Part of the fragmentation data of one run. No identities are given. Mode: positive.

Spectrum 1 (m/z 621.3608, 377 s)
(455.9870 2)
(477.9943 2)
(519.2903 3)
(521.3084 5)
(522.3141 2)
(540.0064 8)
(558.0165 3)
(565.2989 3)
(606.5858 2)
(621.3615 100)

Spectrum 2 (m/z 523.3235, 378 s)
(123.0420 2)
(137.0595 3)
(179.0714 2)
(225.0774 2)
(385.2358 2)
(465.2462 3)
(467.2623 5)
(503.2783 2)
(521.3080 26)
(523.3250 100)

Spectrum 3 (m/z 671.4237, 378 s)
(123.0415 10)
(255.1223 7)
(285.1096 8)
(360.2162 70)
(361.2176 18)
(407.2408 79)
(408.2446 18)
(443.2049 14)
(450.2697 12)
(671.4252 100)

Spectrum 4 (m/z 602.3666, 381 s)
(123.0434 6)
(181.0844 6)
(251.1075 6)
(279.1586 7)
(353.1764 9)
(543.3770 6)
(546.3026 13)
(548.3190 9)
(586.5588 10)
(602.3673 100)

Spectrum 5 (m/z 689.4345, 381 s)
(123.0418 11)
(195.1014 9)
(197.0802 8)
(255.1218 9)
(285.1120 12)
(307.1002 8)
(329.1573 8)
(353.1732 11)
(633.3699 10)
(689.4345 100)

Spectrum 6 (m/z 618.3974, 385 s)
(123.0445 2)
(329.1586 1)
(540.0103 3)
(558.0128 1)
(560.3193 2)
(562.3354 6)
(563.3403 3)
(604.6053 1)
(616.3823 22)
(618.3975 100)

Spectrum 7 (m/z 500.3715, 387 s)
(123.0431 18)
(179.0340 39)
(181.0845 25)
(206.0457 34)
(207.0298 62)
(209.0793 17)
(296.3323 41)
(482.3615 100)
(483.3654 39)
(500.3733 55)

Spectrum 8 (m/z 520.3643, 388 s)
(123.0423 15)
(178.0518 17)
(179.0342 52)
(206.0454 45)
(207.0306 100)
(224.0557 24)
(250.0721 21)
(296.3324 62)
(325.1280 34)
(502.3538 46)

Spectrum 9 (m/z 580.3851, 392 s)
(302.1754 25)
(303.1789 9)
(330.1714 14)
(348.1804 12)
(362.2349 18)
(376.2486 13)
(404.2466 35)
(478.3177 21)
(524.3248 11)
(580.3849 100)

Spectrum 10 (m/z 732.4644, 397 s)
(602.3275 1)
(676.4020 5)
(677.4056 2)
(730.4492 8)
(732.4647 100)

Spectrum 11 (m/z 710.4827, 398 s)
(284.1291 83)
(286.1438 47)
(302.1398 70)
(330.1340 93)
(348.1449 73)
(358.1295 27)
(376.1397 100)
(386.1977 51)
(394.1510 32)
(404.2079 31)

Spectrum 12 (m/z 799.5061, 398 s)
(123.0431 20)
(137.0587 11)
(195.0981 12)
(209.0797 10)
(407.2428 32)
(488.3004 27)
(578.3515 15)
(652.4230 12)
(732.4672 17)
(799.5045 100)

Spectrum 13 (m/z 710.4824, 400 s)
(284.1292 25)
(302.1391 16)
(330.1335 16)
(358.2019 13)
(376.1400 12)
(386.1969 18)
(518.3842 79)
(519.3882 28)
(694.4683 100)
(695.4725 38)

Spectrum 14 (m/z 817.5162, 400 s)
(123.0428 4)
(137.0576 2)
(183.0623 2)
(197.0809 2)
(209.0784 2)
(558.3783 3)
(761.4544 3)
(814.5229 4)
(815.5080 2)
(817.5174 100)

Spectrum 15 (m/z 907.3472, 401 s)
(123.0424 37)
(181.0848 24)
(407.2422 39)
(455.2239 24)
(488.3013 33)
(563.3528 23)
(646.4270 17)
(651.4080 100)
(652.4083 40)
(907.3468 65)

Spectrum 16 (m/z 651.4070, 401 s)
(123.0425 8)
(223.0946 9)
(396.2778 7)
(568.4221 7)
(590.4027 18)
(591.4029 7)
(593.3288 13)
(648.4357 11)
(649.3931 100)
(651.4081 93)

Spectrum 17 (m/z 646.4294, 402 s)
(123.0426 15)
(255.1211 8)
(262.1440 13)
(280.1555 15)
(329.1595 7)
(474.2826 13)
(586.4061 34)
(587.4118 9)
(644.4124 17)
(646.4291 100)

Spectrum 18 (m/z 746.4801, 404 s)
(181.0851 1)
(477.3172 2)
(685.4769 1)
(688.4027 5)
(689.4036 2)
(690.4164 5)
(691.4199 2)
(744.4653 85)
(746.4799 100)

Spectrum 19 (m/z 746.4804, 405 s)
(318.1724 2)
(663.4042 2)
(663.4894 1)
(684.4464 2)
(685.4745 3)
(688.4009 3)
(690.4180 3)
(691.4255 2)
(744.4660 59)
(746.4818 100)

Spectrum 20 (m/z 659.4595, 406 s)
(246.1497 19)
(274.1452 22)
(279.1580 22)
(289.1459 14)
(292.1561 43)
(317.1395 18)
(486.2829 21)
(598.4088 30)
(599.4276 20)
(607.3448 100)

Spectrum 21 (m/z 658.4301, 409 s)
(123.0433 16)
(137.0582 19)
(181.0834 20)
(195.1009 14)
(197.0787 17)
(255.1212 26)
(292.1562 27)
(486.2817 16)
(598.4105 21)
(658.4282 100)

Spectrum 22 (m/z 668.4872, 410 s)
(123.0429 46)
(137.0577 44)
(181.0850 39)
(209.0810 46)
(222.0771 38)
(307.1512 48)
(518.3871 100)
(644.4099 80)
(665.4188 71)
(668.4869 87)

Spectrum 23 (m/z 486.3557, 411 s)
(123.0422 12)
(137.0588 6)
(195.1008 5)
(209.0789 7)
(223.0945 5)
(237.1120 6)
(262.1078 11)
(374.2316 43)
(375.2305 10)
(486.3567 100)

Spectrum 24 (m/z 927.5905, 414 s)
(151.0745 4)
(219.1257 7)
(266.1540 4)
(347.2080 4)
(407.2429 21)
(408.2467 4)
(616.3841 17)
(617.3856 7)
(663.4072 5)
(927.5912 100)

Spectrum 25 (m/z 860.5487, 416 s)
(804.4874 3)
(805.4893 1)
(858.5333 7)
(860.5486 100)

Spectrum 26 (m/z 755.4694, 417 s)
(123.0429 2)
(184.0737 2)
(197.0783 1)
(209.0803 1)
(267.1209 1)
(321.1670 1)
(699.4039 4)
(700.4144 1)
(753.4572 2)
(755.4697 100)

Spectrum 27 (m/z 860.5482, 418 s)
(802.4720 1)
(803.4723 1)
(804.4863 3)
(805.4866 1)
(858.5323 25)
(860.5479 100)

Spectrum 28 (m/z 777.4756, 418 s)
(123.0417 2)
(294.2804 2)
(295.1191 3)
(594.5452 2)
(721.4135 5)
(722.4159 2)
(723.4271 2)
(774.5108 10)
(775.5145 9)
(777.4748 100)

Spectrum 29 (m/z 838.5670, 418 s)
(338.1397 59)
(356.1495 41)
(374.1590 32)
(384.1447 46)
(402.1547 100)
(412.2124 31)
(420.1675 30)
(448.1602 45)
(458.2188 59)
(514.2793 42)

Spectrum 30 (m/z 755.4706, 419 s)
(123.0428 9)
(181.0837 8)
(184.0750 15)
(303.0897 8)
(321.0975 10)
(367.1056 8)
(377.1624 8)
(433.2219 8)
(753.4571 7)
(755.4714 100)

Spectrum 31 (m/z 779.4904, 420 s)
(277.1078 1)
(295.1207 1)
(649.3535 1)
(721.4140 2)
(722.4180 1)
(723.4280 4)
(724.4315 1)
(776.5157 1)
(777.4763 30)
(779.4909 100)

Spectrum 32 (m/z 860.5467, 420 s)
(415.1761 15)
(416.1795 4)
(471.2390 13)
(472.2397 4)
(527.3014 14)
(528.3027 3)
(581.2383 3)
(731.4150 3)
(858.5316 27)
(860.5477 100)

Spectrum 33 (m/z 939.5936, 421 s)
(197.0792 1)
(237.1147 1)
(329.1587 1)
(407.2408 1)
(415.1817 1)
(471.2368 1)
(527.3044 1)
(528.3028 1)
(937.5758 1)
(939.5930 100)

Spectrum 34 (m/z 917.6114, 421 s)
(415.1758 100)
(416.1808 20)
(471.2378 94)
(472.2429 26)
(527.3006 98)
(528.3032 33)
(563.2277 20)
(581.2392 29)
(619.2903 22)
(675.3536 18)

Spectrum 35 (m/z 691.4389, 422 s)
(205.0873 7)
(233.0820 9)
(251.0921 29)
(269.1030 26)
(325.1647 5)
(631.4192 21)
(632.4210 8)
(688.4756 23)
(689.4761 9)
(691.4400 100)

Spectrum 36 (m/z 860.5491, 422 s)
(123.0419 5)
(181.0828 3)
(209.0795 3)
(223.0940 3)
(255.1220 3)
(266.1490 3)
(415.1909 3)
(443.2259 4)
(858.5324 14)
(860.5475 100)

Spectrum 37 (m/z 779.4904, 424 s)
(123.0420 1)
(137.0586 1)
(184.0732 1)
(277.1045 1)
(295.1180 1)
(723.4260 4)
(724.4317 2)
(776.5192 1)
(777.4760 10)
(779.4907 100)

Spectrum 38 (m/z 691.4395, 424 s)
(205.0886 7)
(233.0822 12)
(251.0928 30)
(269.1031 32)
(628.4538 7)
(631.4171 21)
(632.4235 10)
(688.4763 56)
(689.4795 26)
(691.4396 100)

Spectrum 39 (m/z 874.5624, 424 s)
(123.0428 2)
(181.0832 1)
(605.3997 1)
(812.5276 1)
(813.5534 2)
(816.4871 3)
(817.4923 2)
(818.4932 2)
(872.5475 90)
(874.5627 100)

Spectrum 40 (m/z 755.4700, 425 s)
(123.0422 2)
(184.0736 3)
(209.0791 1)
(237.1126 1)
(257.0834 2)
(405.2261 1)
(699.4064 4)
(700.4098 2)
(753.4541 2)
(755.4692 100)

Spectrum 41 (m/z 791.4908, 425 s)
(661.3556 1)
(735.4290 5)
(736.4316 2)
(737.4338 1)
(791.4908 100)

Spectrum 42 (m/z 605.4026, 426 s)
(161.0607 5)
(197.0820 4)
(207.0659 9)
(225.0771 28)
(433.2572 10)
(493.2773 12)
(545.3822 20)
(546.3862 7)
(602.4404 6)
(605.4028 100)

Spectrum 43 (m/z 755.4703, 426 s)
(123.0430 2)
(137.0576 1)
(181.0866 2)
(184.0742 3)
(197.0819 1)
(209.0784 1)
(699.4087 4)
(700.4077 2)
(753.4516 2)
(755.4708 100)

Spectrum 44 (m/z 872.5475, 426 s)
(209.0800 3)
(344.1875 4)
(372.1797 4)
(390.1913 6)
(605.4007 4)
(812.5281 7)
(813.5391 7)
(816.5104 5)
(817.5255 3)
(872.5485 100)

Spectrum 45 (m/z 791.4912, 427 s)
(661.3550 1)
(735.4278 5)
(736.4314 2)
(788.5210 1)
(791.4909 100)

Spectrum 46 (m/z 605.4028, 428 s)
(179.0715 8)
(207.0667 11)
(225.0770 44)
(433.2578 11)
(493.2788 9)
(545.3808 23)
(546.3841 8)
(602.4390 25)
(603.4424 14)
(605.4029 100)

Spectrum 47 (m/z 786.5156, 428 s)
(300.1598 5)
(318.1719 4)
(346.1658 17)
(347.1669 4)
(364.1767 5)
(614.3655 3)
(726.4908 14)
(727.5001 8)
(735.4290 10)
(786.5124 100)

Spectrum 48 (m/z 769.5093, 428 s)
(269.0827 93)
(315.0883 56)
(333.0973 100)
(343.1544 61)
(371.1493 58)
(379.1038 63)
(389.1625 82)
(417.2299 59)
(445.2217 70)
(767.4686 62)

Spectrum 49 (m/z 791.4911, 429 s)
(661.3563 1)
(735.4293 5)
(736.4329 2)
(788.5240 1)
(791.4913 100)

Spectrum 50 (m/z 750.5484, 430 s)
(123.0413 1)
(179.0674 1)
(181.0842 1)
(197.0802 1)
(209.0784 1)
(237.1103 1)
(269.1395 1)
(329.1599 1)
(496.3251 1)
(750.5475 100)

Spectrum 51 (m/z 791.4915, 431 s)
(123.0415 1)
(181.0819 1)
(255.1222 1)
(661.3566 1)
(735.4297 5)
(736.4350 2)
(787.5414 1)
(788.5402 2)
(789.5508 1)
(791.4916 100)

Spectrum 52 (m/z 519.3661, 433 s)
(123.0427 5)
(195.1004 3)
(255.1206 3)
(295.1168 4)
(367.2280 4)
(407.2430 23)
(408.2458 8)
(517.3759 21)
(517.4573 5)
(519.3666 100)

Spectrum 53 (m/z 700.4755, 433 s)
(123.0435 10)
(181.0856 6)
(197.0801 7)
(209.0783 6)
(255.1231 6)
(320.1514 12)
(528.3262 6)
(588.3484 8)
(640.4594 17)
(700.4753 100)

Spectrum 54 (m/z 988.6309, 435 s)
(614.4410 1)
(932.5703 1)
(933.5737 1)
(986.6164 8)
(988.6318 100)

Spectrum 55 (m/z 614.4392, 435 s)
(123.0425 9)
(137.0579 5)
(181.0840 4)
(255.1205 5)
(313.1614 4)
(329.1577 4)
(390.1902 4)
(502.3145 26)
(503.3204 12)
(614.4404 100)

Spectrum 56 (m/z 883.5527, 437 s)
(123.0426 1)
(137.0588 1)
(223.0942 1)
(253.1034 1)
(621.4321 1)
(827.4898 3)
(828.4865 1)
(881.5409 8)
(881.6330 2)
(883.5522 100)

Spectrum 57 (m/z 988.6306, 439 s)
(123.0420 1)
(137.0590 1)
(181.0863 1)
(197.0782 1)
(221.1131 1)
(269.1377 1)
(295.1530 1)
(932.5724 2)
(986.6157 47)
(988.6310 100)

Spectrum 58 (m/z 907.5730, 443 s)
(237.1109 1)
(295.1540 1)
(349.1273 2)
(845.5411 1)
(851.5151 2)
(852.5114 1)
(903.6059 1)
(904.6003 1)
(905.5575 26)
(907.5747 100)

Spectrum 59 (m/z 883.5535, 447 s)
(123.0406 1)
(195.1035 1)
(209.0766 1)
(237.1114 1)
(255.1267 1)
(403.1887 1)
(827.4876 3)
(828.5004 1)
(881.5403 2)
(883.5526 100)

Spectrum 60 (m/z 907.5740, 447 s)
(123.0438 9)
(137.0586 12)
(197.0806 5)
(267.1220 5)
(327.1418 6)
(441.2194 6)
(903.5856 8)
(904.6104 7)
(905.5614 28)
(907.5749 100)

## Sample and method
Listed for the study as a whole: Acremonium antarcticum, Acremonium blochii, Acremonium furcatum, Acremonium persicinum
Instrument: impact HD
Preparation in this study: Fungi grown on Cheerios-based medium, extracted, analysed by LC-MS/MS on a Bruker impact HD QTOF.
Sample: method: LC-MS/MS, Bruker impact HD; medium: Cheerios-based medium
Project: Metabolomic fungi samples grown on a Cheerios-based medium
Keywords: Metabolomic, fungi, Microbes, Cheerios
Repository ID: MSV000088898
